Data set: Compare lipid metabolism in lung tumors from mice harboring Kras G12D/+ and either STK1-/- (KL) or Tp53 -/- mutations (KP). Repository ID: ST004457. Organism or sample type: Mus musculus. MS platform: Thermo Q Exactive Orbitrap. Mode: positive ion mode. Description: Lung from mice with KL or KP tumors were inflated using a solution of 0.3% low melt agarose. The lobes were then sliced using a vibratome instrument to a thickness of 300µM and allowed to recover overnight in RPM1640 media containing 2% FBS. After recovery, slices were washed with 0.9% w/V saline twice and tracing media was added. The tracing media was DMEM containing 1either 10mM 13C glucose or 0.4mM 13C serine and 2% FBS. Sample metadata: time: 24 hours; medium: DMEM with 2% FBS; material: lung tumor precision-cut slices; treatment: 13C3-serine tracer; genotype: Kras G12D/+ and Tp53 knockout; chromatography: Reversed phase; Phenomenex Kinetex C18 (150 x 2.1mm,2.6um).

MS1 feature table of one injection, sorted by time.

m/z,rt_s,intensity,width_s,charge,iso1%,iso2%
653.663,858,3.3e6,6,-,-,-
837.698,858,2.8e6,6,-,-,-
891.859,858,1.1e6,22,-,-,-
696.686,858,9.2e5,5,-,-,-
836.695,858,3.1e6,6,-,-,-
847.688,858,8.4e5,12,-,-,-
908.806,859,4.9e6,20,1,63,-
838.701,859,3.3e6,5,-,-,-
597.545,859,2.8e6,5,1,35,-
977.818,859,1.9e6,35,-,-,-
930.839,859,1.8e6,31,-,-,-
829.687,859,1.3e6,12,-,-,-
967.818,859,8.0e5,15,1,66,-
1267.149,859,7.5e5,6,1,93,-
887.846,859,6.7e5,32,-,-,-
930.751,859,6.4e6,15,1,63,-
858.739,859,5.7e6,6,1,52,14
619.527,859,5.6e6,5,1,44,13
927.741,859,5.5e6,16,1,64,34
852.684,859,2.8e6,8,1,54,-
790.692,859,2.5e6,12,1,50,-
938.852,859,1.3e6,18,-,-,-
883.773,859,9.5e5,14,-,-,-
889.853,859,9.5e5,17,1,85,-
1579.377,859,8.5e5,13,-,-,-
635.501,859,7.6e5,4,-,-,-
912.765,859,6.6e5,16,-,-,-
955.755,859,6.6e5,15,-,-,-
940.738,860,1.6e6,17,-,-,-
866.662,860,9.5e5,16,-,-,-
992.755,860,8.6e5,8,1,62,-
704.580,860,7.6e5,9,-,-,-
913.766,860,7.0e5,9,-,-,-
806.569,860,6.5e5,23,-,-,-
931.842,860,4.3e6,34,1,71,-
1030.804,860,9.0e5,12,1,56,-
888.849,860,7.8e5,16,-,-,-
828.648,861,7.0e6,7,1,58,22
753.428,861,3.9e6,6,1,36,-
578.520,861,2.8e6,6,-,-,-
946.725,861,2.1e6,14,1,61,-
932.757,861,1.6e6,14,-,-,-
771.647,861,1.6e6,18,1,62,-
1225.138,861,1.4e6,7,1,60,38
840.727,861,2.4e6,4,-,-,-
943.714,861,1.5e6,15,-,-,-
628.551,862,3.3e6,7,-,-,-
1575.363,862,9.1e5,12,-,-,-
577.517,862,6.1e6,7,-,-,-
668.625,862,5.2e6,15,-,-,-
671.574,862,3.5e6,15,1,58,-
809.705,862,1.5e6,7,-,-,-
861.637,862,1.2e6,10,-,-,-
850.630,862,7.4e5,5,-,-,-
845.662,863,2.7e6,10,-,-,-
848.694,863,1.9e6,7,1,52,36
878.701,863,1.2e6,8,1,64,-
876.647,863,5.8e6,7,1,58,25
631.566,863,3.9e6,6,1,45,-
606.619,863,9.1e5,12,-,-,-
593.490,863,6.6e5,6,-,-,-
826.713,864,7.3e6,6,1,65,25
596.561,864,4.6e6,6,1,40,-
808.702,864,2.4e6,6,-,-,-
861.741,864,1.1e6,7,1,72,-
669.628,864,9.2e5,15,-,-,-
887.780,865,5.3e6,24,1,54,20
885.773,865,3.3e6,27,1,58,-
868.733,865,2.5e6,13,1,28,-
846.666,865,1.7e6,10,-,-,-
964.807,865,7.1e5,18,-,-,-
822.672,865,6.7e5,9,-,-,-
902.760,866,1.8e6,13,1,65,-
653.550,866,1.8e6,7,-,-,-
1344.250,866,6.9e5,7,1,96,53
978.821,866,6.8e5,32,-,-,-
920.705,866,1.3e6,12,-,-,-
855.702,866,7.1e5,7,-,-,-
670.577,867,6.4e6,6,-,-,-
654.553,867,9.0e5,10,-,-,-
712.600,867,7.0e5,6,1,52,-
733.692,867,6.7e5,6,-,-,-
696.626,868,6.2e6,6,1,42,16
839.698,868,5.9e6,8,-,-,-
884.770,868,5.5e6,29,-,-,-
623.561,868,1.7e6,8,-,-,-
959.788,868,1.4e6,13,-,-,-
969.758,868,1.2e6,19,-,-,-
854.700,868,1.1e6,9,-,-,-
675.532,868,6.4e5,6,-,-,-
646.611,868,1.7e6,8,1,55,-
982.880,868,1.3e6,35,1,80,-
655.566,869,3.0e6,15,1,45,16
690.603,869,5.9e6,7,1,44,12
958.787,869,2.0e6,16,-,-,-
846.292,869,1.8e6,6,1,61,44
968.754,869,1.7e6,26,-,-,-
822.732,869,1.0e6,7,-,-,-
674.580,869,6.8e5,5,-,-,-
645.543,870,3.1e6,6,1,42,16
874.629,870,1.5e6,6,1,54,-
695.558,870,7.0e5,6,1,42,-
607.622,870,6.3e5,11,-,-,-
673.577,871,1.2e6,13,-,-,-
1388.959,871,6.6e5,8,1,88,-
961.795,872,2.4e6,15,1,68,25
997.805,872,1.8e6,17,-,-,-
690.635,872,9.0e5,6,1,53,-
865.712,872,7.7e5,6,-,-,-
975.811,872,6.8e6,53,1,67,-
648.593,872,6.4e6,7,1,42,-
632.634,872,5.7e6,7,1,50,23
603.532,872,3.3e6,7,1,38,-
944.710,872,3.1e6,10,1,50,-
654.566,872,2.0e6,7,-,-,-
851.697,872,1.7e6,8,1,58,-
870.737,872,1.3e6,13,1,67,-
716.618,872,1.1e6,12,-,-,-
873.750,872,9.2e5,8,1,67,-
960.796,872,6.7e5,24,-,-,-
828.647,873,6.1e6,8,1,63,24
672.626,873,3.7e6,7,-,-,-
673.629,874,2.7e6,6,1,45,-
850.630,874,6.7e5,10,1,54,-
855.668,876,1.5e6,8,1,48,-
854.722,876,1.1e6,14,-,-,-
694.670,876,7.2e6,6,1,48,14
658.610,876,2.7e6,5,1,49,33
728.582,876,2.1e6,6,1,52,-
651.532,876,1.4e6,6,1,40,-
878.664,876,1.1e6,10,1,64,-
794.650,876,6.7e5,7,-,-,-
952.833,877,6.3e6,23,1,68,-
629.550,877,5.4e6,6,1,48,-
996.801,877,2.6e6,17,-,-,-
855.730,877,2.3e6,12,1,52,-
916.676,877,1.4e6,9,1,64,-
613.555,877,1.0e6,7,1,46,-
1005.867,877,7.2e5,30,-,-,-
955.843,877,5.5e6,25,1,61,-
631.566,877,5.2e6,18,1,45,13
677.547,877,1.3e6,6,-,-,-
1000.814,877,1.3e6,18,1,47,-
958.858,877,1.2e6,25,1,62,-
937.841,877,8.2e5,18,-,-,-
890.780,877,8.1e5,18,-,-,-
756.552,877,6.6e5,33,-,-,-
876.662,877,6.5e5,15,-,-,-
917.741,878,2.5e6,29,-,-,-
977.756,878,6.8e5,28,1,91,-
990.754,879,3.1e6,10,1,78,32
936.838,879,1.2e6,25,-,-,-
754.692,879,1.1e6,14,1,61,-
1007.874,879,8.1e5,27,-,-,-
916.738,880,4.0e6,30,-,-,-
663.648,880,3.8e6,7,1,30,-
947.879,880,3.2e6,25,-,-,-
957.854,880,2.6e6,27,-,-,-
918.743,880,1.1e6,24,-,-,-
1414.975,880,2.4e6,10,-,-,-
921.755,880,1.4e6,13,-,-,-
826.634,880,7.9e5,12,-,-,-
644.634,881,6.0e6,8,1,51,14
573.487,881,2.2e6,8,-,-,-
832.679,881,1.2e6,11,1,54,-
1399.955,881,1.2e6,8,-,-,-
892.677,881,1.1e6,21,-,-,-
1004.864,881,9.6e5,24,-,-,-
666.603,881,4.2e6,13,1,42,-
622.577,881,1.1e6,12,-,-,-
786.637,881,9.5e5,8,1,59,-
1420.934,881,9.0e5,8,1,57,-
1397.948,882,2.5e6,8,1,86,-
922.722,882,2.1e6,16,1,38,-
547.472,882,1.0e6,13,1,39,-
897.715,883,4.7e6,11,-,-,-
940.808,883,2.2e6,14,-,-,-
948.882,883,2.1e6,21,-,-,-
920.751,883,2.1e6,13,-,-,-
816.648,883,1.3e6,6,1,58,-
886.822,883,1.1e6,31,1,71,-
523.508,883,6.4e5,6,-,-,-
1415.978,883,2.3e6,10,1,51,21
1419.930,883,1.0e6,9,-,-,-
828.730,883,8.9e5,5,-,-,-
931.805,883,7.8e5,16,-,-,-
704.581,884,1.7e6,7,1,52,-
941.811,884,1.4e6,14,1,64,78
949.885,884,8.9e5,15,-,-,-
1784.493,884,6.2e5,12,1,121,89
919.715,885,5.0e6,17,-,-,-
601.519,885,1.9e6,19,-,-,-
906.750,885,4.8e6,18,1,53,16
929.799,886,1.8e6,15,-,-,-
657.581,886,1.1e6,17,-,-,-
648.592,887,5.1e6,6,1,42,-
1501.409,887,2.2e6,17,1,71,-
589.555,887,1.8e6,14,1,50,-
881.759,887,1.5e6,15,1,59,-
810.791,887,1.4e6,23,-,-,-
